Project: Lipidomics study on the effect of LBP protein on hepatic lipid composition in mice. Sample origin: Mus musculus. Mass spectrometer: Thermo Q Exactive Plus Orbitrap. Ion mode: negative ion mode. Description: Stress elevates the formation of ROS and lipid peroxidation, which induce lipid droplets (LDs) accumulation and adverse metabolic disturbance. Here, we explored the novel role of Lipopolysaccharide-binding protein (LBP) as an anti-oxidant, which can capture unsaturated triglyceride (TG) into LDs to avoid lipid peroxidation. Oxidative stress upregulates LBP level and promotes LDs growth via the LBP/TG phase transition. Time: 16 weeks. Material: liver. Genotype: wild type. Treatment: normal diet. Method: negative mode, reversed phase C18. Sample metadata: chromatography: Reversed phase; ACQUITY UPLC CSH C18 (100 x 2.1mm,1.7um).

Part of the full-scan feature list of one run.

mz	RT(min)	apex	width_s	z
386.8569	0.49	3.3e4	39	-
577.8641	0.51	3.4e4	18	-
373.9023	0.51	3.3e4	31	-
498.9126	0.51	3.2e4	39	-
215.0271	0.53	3.4e4	9	-
588.6877	0.56	3.2e4	22	-
770.7954	0.58	4.3e4	47	-
214.9910	0.58	4.2e4	16	-
640.8372	0.65	4.6e4	46	-
308.9325	0.67	3.7e4	14	-
231.0029	0.67	3.2e4	39	-
232.9226	0.69	5.4e4	11	-
466.8971	0.69	3.7e4	32	-
578.8651	0.69	3.4e4	14	-
602.8713	0.69	3.4e4	11	-
253.1428	0.71	3.2e4	47	-
396.8657	0.78	3.3e4	19	-
214.9923	0.80	3.9e4	9	-
734.7644	0.80	3.9e4	32	-
412.8495	0.83	3.7e4	20	-
264.7647	0.85	2.4e5	4	-
294.8831	0.85	1.0e5	4	-
273.0476	1.08	2.3e5	25	-
279.0118	1.08	1.9e5	7	-
584.8033	1.08	1.2e5	11	-
264.9325	1.10	2.4e5	27	-
240.9714	1.10	2.1e5	13	-
246.0368	1.10	1.9e5	16	-
216.0470	1.10	1.6e5	43	-
628.8291	1.10	1.6e5	10	-
338.8644	1.10	1.1e5	8	-
599.0601	1.10	9.5e4	7	-
434.9933	1.10	9.4e4	8	-
536.8800	1.13	1.9e5	16	-
460.9065	1.13	1.1e5	15	-
451.2672	1.15	2.0e5	10	-
616.7508	1.15	1.8e5	14	-
384.9322	1.15	1.5e5	18	-
600.7770	1.15	1.5e5	12	-
544.8674	1.15	1.5e5	17	-
468.8929	1.15	1.4e5	15	-
620.8416	1.15	1.4e5	16	-
491.2383	1.15	1.3e5	8	-
520.9064	1.15	1.2e5	20	-
398.8645	1.15	1.2e5	16	-
374.2423	1.15	1.2e5	11	-
352.9844	1.15	1.1e5	18	-
552.8542	1.15	1.1e5	15	-
578.8135	1.15	1.0e5	18	-
646.8011	1.15	9.7e4	9	-
744.7369	1.15	8.6e4	9	-
634.7740	1.15	8.1e4	12	-
676.7499	1.15	7.4e4	13	-
464.9304	1.15	6.3e4	20	-
516.8151	1.17	2.5e5	21	-
508.8282	1.17	2.2e5	17	-
452.9190	1.17	2.2e5	17	-
420.2478	1.17	2.0e5	8	-
432.8541	1.17	2.0e5	19	-
660.7764	1.17	2.0e5	12	-
464.8018	1.17	1.7e5	15	-
644.8024	1.17	1.7e5	18	-
368.9584	1.17	1.6e5	21	-
688.8283	1.17	1.4e5	9	-
604.8675	1.17	1.3e5	18	-
562.8396	1.17	1.2e5	8	-
548.7633	1.17	1.2e5	14	-
500.8413	1.17	1.1e5	14	-
298.8783	1.17	1.0e5	11	-
662.7750	1.17	9.4e4	13	-
342.9044	1.17	8.7e4	16	-
426.8650	1.17	8.6e4	16	-
510.8263	1.17	7.9e4	14	-
568.7846	1.17	7.0e4	13	-
356.8359	1.17	5.6e4	12	-
678.7492	1.17	5.3e4	7	-
424.9957	1.17	5.3e4	23	-
728.7636	1.19	1.3e5	14	-
592.7893	1.19	1.2e5	12	-
566.7865	1.19	9.2e4	9	-
213.1478	1.19	8.3e4	16	-
256.9452	1.19	7.8e4	15	-
606.7221	1.19	6.7e4	8	-
730.7614	1.19	6.5e4	7	-
772.7896	1.19	6.1e4	13	-
718.7346	1.19	5.7e4	13	-
622.8401	1.19	5.5e4	8	-
501.3188	1.22	8.9e4	11	-
267.1122	1.22	6.7e4	8	-
632.7242	1.22	5.7e4	8	-
538.8788	1.22	5.2e4	9	-
297.1685	1.22	4.7e4	12	-
524.9299	1.22	4.0e4	16	-
236.1036	1.24	1.5e5	9	-
788.7634	1.24	6.3e4	9	-
594.7878	1.24	5.9e4	15	-
602.7757	1.24	5.6e4	9	-
240.1303	1.24	5.1e4	9	-
466.7999	1.24	4.7e4	9	-
446.1487	1.24	4.0e4	13	-
221.1528	1.26	1.1e5	11	-
473.2360	1.26	6.6e4	8	-
349.1069	1.26	5.9e4	8	-
499.3050	1.26	5.0e4	9	-
207.0646	1.26	4.4e4	50	-
311.1840	1.26	4.1e4	13	-
312.2241	1.26	3.9e4	17	-
405.1868	1.26	3.2e4	16	-
297.1510	1.28	1.3e5	9	-
470.8630	1.28	7.5e4	16	-
396.9434	1.28	6.6e4	16	-
618.7496	1.28	5.4e4	12	-
382.8906	1.28	4.7e4	17	-
430.9283	1.28	4.2e4	19	-
267.9614	1.28	3.7e4	21	-
426.8366	1.30	9.6e4	29	-
390.2375	1.30	7.1e4	8	-
255.1219	1.30	4.5e4	20	-
228.1586	1.30	4.2e4	25	-
542.2487	1.30	3.6e4	8	-
249.1478	1.30	3.2e4	19	-
538.8504	1.33	7.6e4	21	-
498.9152	1.33	7.1e4	15	-
622.8120	1.33	5.6e4	15	-
578.7868	1.33	4.9e4	9	-
666.0560	1.35	2.0e5	13	1
322.1638	1.35	1.0e5	9	-
771.2331	1.35	5.7e4	11	-
554.8241	1.35	4.4e4	12	-
346.9676	1.35	4.3e4	23	-
510.7975	1.35	3.4e4	20	-
556.2725	1.35	3.3e4	9	-
606.8380	1.37	6.5e4	20	-
606.2209	1.37	5.7e4	15	-
275.1667	1.37	5.1e4	9	-
504.9324	1.37	4.2e4	15	-
514.8891	1.37	3.2e4	13	-
703.2465	1.39	1.5e5	12	1
643.2856	1.39	9.4e4	12	1
494.8242	1.39	5.3e4	27	-
341.2673	1.39	3.7e4	17	-
244.0242	1.39	3.7e4	21	-
555.2694	1.41	1.3e5	12	-
386.9024	1.41	7.2e4	23	-
582.2205	1.41	6.6e4	11	-
432.2185	1.41	5.8e4	15	-
787.2062	1.41	4.8e4	11	-
590.2464	1.41	4.0e4	15	-
286.8627	1.41	3.7e4	12	-
586.3120	1.44	1.9e5	11	1
687.2716	1.44	9.2e4	15	1
223.0062	1.44	6.8e4	16	-
353.1971	1.44	6.5e4	13	-
520.2646	1.44	5.7e4	15	-
531.2690	1.44	5.5e4	12	-
410.2342	1.44	4.8e4	11	-
271.1168	1.44	4.8e4	21	-
454.8892	1.46	1.2e5	25	-
243.9662	1.46	3.8e4	19	-
313.1628	1.46	3.4e4	13	-
275.1481	1.46	3.3e4	16	-
645.3003	1.46	3.2e4	11	-
498.2594	1.48	1.6e5	11	1
430.1535	1.48	1.4e5	5	-
302.9415	1.48	8.8e4	32	-
386.2345	1.48	6.1e4	11	-
397.2233	1.48	3.5e4	9	-
410.8628	1.50	1.1e5	43	-
506.9021	1.50	5.6e4	8	-
566.9023	1.50	4.0e4	12	-
482.9410	1.50	3.7e4	11	-
205.0497	1.50	3.5e4	11	-
484.8672	1.50	3.2e4	15	-
414.9542	1.52	5.4e4	20	-
344.0301	1.52	5.0e4	19	-
248.9227	1.52	3.5e4	19	-
474.2596	1.55	1.1e5	11	-
370.9285	1.55	7.5e4	43	-
546.2758	1.55	5.9e4	21	-
478.8501	1.55	5.3e4	40	-
680.3135	1.57	1.7e5	12	1
696.2878	1.57	1.4e5	12	1
263.0067	1.57	1.3e5	39	-
764.2751	1.57	8.5e4	9	-
552.3061	1.57	8.4e4	11	-
522.8761	1.57	4.8e4	20	-
742.2819	1.57	4.6e4	7	-
253.1791	1.57	4.4e4	13	-
483.3083	1.57	3.8e4	8	-
288.9341	1.57	3.6e4	9	-
512.2958	1.59	2.0e5	12	-
608.2366	1.59	1.7e5	9	-
578.2987	1.59	1.1e5	15	-
656.3516	1.59	1.0e5	12	-
342.8759	1.59	7.2e4	23	-
332.9196	1.59	6.6e4	35	-
602.2990	1.59	5.2e4	9	-
444.9327	1.59	4.5e4	5	-
523.0856	1.59	3.7e4	15	-
672.2880	1.62	2.2e5	12	1
740.2753	1.62	1.0e5	9	-
438.9155	1.62	9.3e4	39	-
298.2448	1.62	5.6e4	40	-
370.0860	1.62	5.4e4	12	-
566.2475	1.62	5.0e4	23	-
339.2517	1.62	4.7e4	28	-
241.1790	1.62	4.5e4	28	-
528.3060	1.64	1.4e5	11	-
694.2843	1.64	1.1e5	16	1
724.3017	1.64	1.1e5	8	-
660.2495	1.64	9.7e4	8	-
676.3407	1.64	8.8e4	16	-
718.2828	1.64	8.1e4	12	-
676.2226	1.64	7.0e4	9	-
220.0239	1.64	6.4e4	9	-
299.2205	1.64	5.4e4	20	-
615.3457	1.64	5.3e4	16	-
443.2984	1.64	4.8e4	43	-
203.0124	1.64	4.8e4	36	-
229.0132	1.64	3.9e4	31	-
632.3529	1.66	1.4e5	11	1
215.0199	1.66	1.3e5	35	-
784.2623	1.66	8.7e4	13	-
552.2695	1.66	8.7e4	12	-
229.9505	1.66	7.3e4	26	-
762.2718	1.66	6.4e4	16	-
692.3138	1.66	5.6e4	11	-
654.2310	1.66	5.6e4	7	-
638.2582	1.66	5.0e4	5	-
351.0533	1.66	4.8e4	28	-
214.9500	1.66	4.8e4	32	-
208.9517	1.66	4.6e4	34	-
255.1947	1.66	3.9e4	32	-
584.2368	1.68	2.2e5	11	1
554.2989	1.68	1.9e5	13	1
716.2752	1.68	1.8e5	12	-
700.3021	1.68	1.7e5	12	1
636.2498	1.68	1.3e5	12	1
652.2233	1.68	1.1e5	11	-
295.0820	1.68	1.1e5	24	-
630.2329	1.68	1.1e5	12	-
606.2993	1.68	9.8e4	12	-
378.0864	1.68	9.5e4	48	-
732.2483	1.68	8.7e4	8	-
720.2104	1.68	7.0e4	9	-
447.2487	1.68	6.1e4	7	-
616.2895	1.68	5.7e4	11	-
328.0559	1.68	5.1e4	15	-
229.1789	1.68	5.1e4	26	-
778.2456	1.68	4.8e4	8	-
217.0505	1.68	4.3e4	23	-
221.0228	1.68	4.1e4	32	-
362.2347	1.70	1.4e5	8	-
639.2725	1.70	1.1e5	12	-
680.3391	1.70	7.6e4	5	-
744.3275	1.70	5.8e4	8	-
501.3005	1.70	5.7e4	5	-
303.2306	1.70	5.7e4	9	-
558.2337	1.70	5.5e4	9	-
205.0237	1.70	4.8e4	36	-
251.9870	1.70	4.6e4	26	-
337.0755	1.70	4.6e4	20	-
281.1739	1.70	4.3e4	38	-
208.9717	1.70	3.4e4	20	-
526.2896	1.73	1.3e5	19	-
337.2029	1.73	9.5e4	5	-
390.8675	1.73	8.5e4	4	-
216.0342	1.73	8.4e4	27	-
303.1976	1.73	6.4e4	11	-
232.9736	1.73	6.2e4	9	-
226.9946	1.73	4.6e4	42	-
528.2697	1.75	1.2e5	9	-
301.5450	1.75	7.3e4	9	-
518.2464	1.75	7.0e4	11	-
204.9917	1.75	6.6e4	24	-
612.2877	1.75	6.5e4	11	-
407.1846	1.75	5.4e4	8	-
343.0047	1.75	5.3e4	27	-
277.0802	1.75	5.2e4	22	-
318.9050	1.75	5.0e4	19	-
232.9296	1.75	5.0e4	22	-
398.9809	1.75	4.6e4	17	-
255.1219	1.75	4.1e4	20	-
275.0179	1.77	9.0e4	48	-
330.9937	1.77	8.4e4	30	-
665.2879	1.77	8.0e4	11	-
388.2506	1.77	6.9e4	9	-
311.1840	1.77	4.7e4	14	-
228.9745	1.77	4.0e4	20	-
429.1232	1.77	3.3e4	12	-
292.9847	1.80	9.5e4	38	-
266.0740	1.80	8.8e4	32	-
301.5395	1.80	8.5e4	21	-
348.9378	1.80	7.6e4	54	-
560.2358	1.80	7.0e4	14	-
658.3302	1.80	6.7e4	11	-
236.0133	1.80	6.4e4	22	-
270.8890	1.80	5.0e4	7	-
349.0217	1.80	4.6e4	12	-
612.2507	1.80	4.4e4	12	-
577.2724	1.80	4.0e4	7	-
384.8598	1.80	3.5e4	16	-
546.8370	1.80	3.5e4	15	-
496.2651	1.82	1.7e5	18	1
525.3625	1.82	9.1e4	9	-
281.0344	1.82	8.7e4	27	-
326.2681	1.82	4.8e4	8	-
299.9171	1.84	1.2e5	9	-
342.8753	1.84	7.3e4	9	-
441.0311	1.84	6.9e4	16	-
527.2938	1.84	5.0e4	11	-
223.0442	1.84	4.5e4	9	-
381.2291	1.84	4.4e4	8	-
386.8920	1.84	3.9e4	11	-
316.0339	1.84	3.7e4	15	-
552.3275	1.86	1.7e5	14	1
360.9719	1.86	8.8e4	12	-
522.2805	1.86	7.1e4	15	-
444.9331	1.86	3.3e4	11	-
416.9250	1.88	4.8e4	12	-
506.9026	1.88	4.5e4	12	-
279.0371	1.91	2.0e5	9	-
469.0184	1.91	1.6e5	20	-
539.1348	1.91	1.2e5	35	-
404.1020	1.91	1.1e5	19	-
256.0576	1.91	7.5e4	18	-
323.9765	1.91	6.2e4	43	-
306.9662	1.91	6.0e4	50	-
466.1208	1.91	6.0e4	11	-
277.9712	1.91	5.9e4	55	-
249.1478	1.91	5.1e4	13	-
523.0861	1.91	4.9e4	15	-
305.9157	1.91	4.8e4	15	-
267.9428	1.91	4.0e4	19	-
370.0864	1.91	3.5e4	12	-
445.0702	1.91	3.3e4	16	-
228.7969	1.93	1.5e5	15	-
238.9169	1.93	7.9e4	21	-
370.9721	1.93	6.9e4	16	-
400.9064	1.93	4.1e4	14	-
585.3014	1.95	1.6e5	13	-
247.8080	1.95	1.5e5	23	-
384.9330	1.97	4.0e4	11	-
464.2755	2.00	8.3e4	7	-
616.3576	2.00	4.2e4	7	-
255.1946	2.02	5.1e4	8	-
473.2790	2.02	5.0e4	7	-
760.2623	2.04	1.6e5	13	-
806.2587	2.04	1.5e5	15	1
230.0269	2.04	1.2e5	28	-
708.2404	2.04	1.1e5	12	-
666.2726	2.04	1.0e5	13	-
621.3974	2.04	8.6e4	9	-
640.3903	2.04	8.5e4	11	-
828.2496	2.04	7.5e4	13	-
540.0993	2.04	6.9e4	10	-
421.2965	2.04	6.5e4	11	-
882.4411	2.04	5.8e4	13	-
231.1220	2.04	5.2e4	16	-
228.1586	2.04	4.4e4	40	-
652.3412	2.06	2.1e5	12	1
1103.6455	2.06	1.7e5	10	1
720.3276	2.06	1.7e5	12	-
754.2433	2.06	1.5e5	8	-
682.2534	2.06	1.1e5	26	-
654.3072	2.06	1.0e5	13	-
685.2499	2.06	1.0e5	12	-
782.2981	2.06	9.1e4	13	-
540.5586	2.06	8.3e4	10	-
377.2703	2.06	8.2e4	25	-
874.2451	2.06	8.1e4	11	-
714.3105	2.06	7.3e4	5	-
728.2426	2.06	6.9e4	10	-
313.2001	2.06	6.4e4	27	-
328.0563	2.06	5.7e4	82	-
764.2868	2.06	5.5e4	7	-
493.2391	2.06	5.4e4	11	-
217.1060	2.06	5.1e4	19	-
776.2301	2.06	4.9e4	8	-
301.5441	2.09	1.5e5	16	-
812.2760	2.09	9.6e4	16	-
850.2850	2.09	7.1e4	9	-
619.3359	2.09	5.6e4	10	-
668.2697	2.09	5.4e4	10	-
641.3754	2.09	5.4e4	11	-
279.0872	2.09	4.8e4	28	-
282.2499	2.09	4.4e4	11	-
255.2311	2.11	1.8e5	29	-
686.2560	2.11	1.5e5	13	-
557.3173	2.11	1.2e5	12	-
528.3057	2.11	9.3e4	10	-
660.2781	2.11	9.1e4	13	-
215.0657	2.11	7.9e4	19	-
222.0477	2.11	7.4e4	39	-
761.2657	2.11	6.7e4	10	-
339.2517	2.11	5.8e4	32	-
640.2521	2.11	5.5e4	11	-
280.9364	2.11	5.1e4	12	-
1061.6726	2.13	1.2e5	13	1
638.3637	2.13	1.1e5	12	-
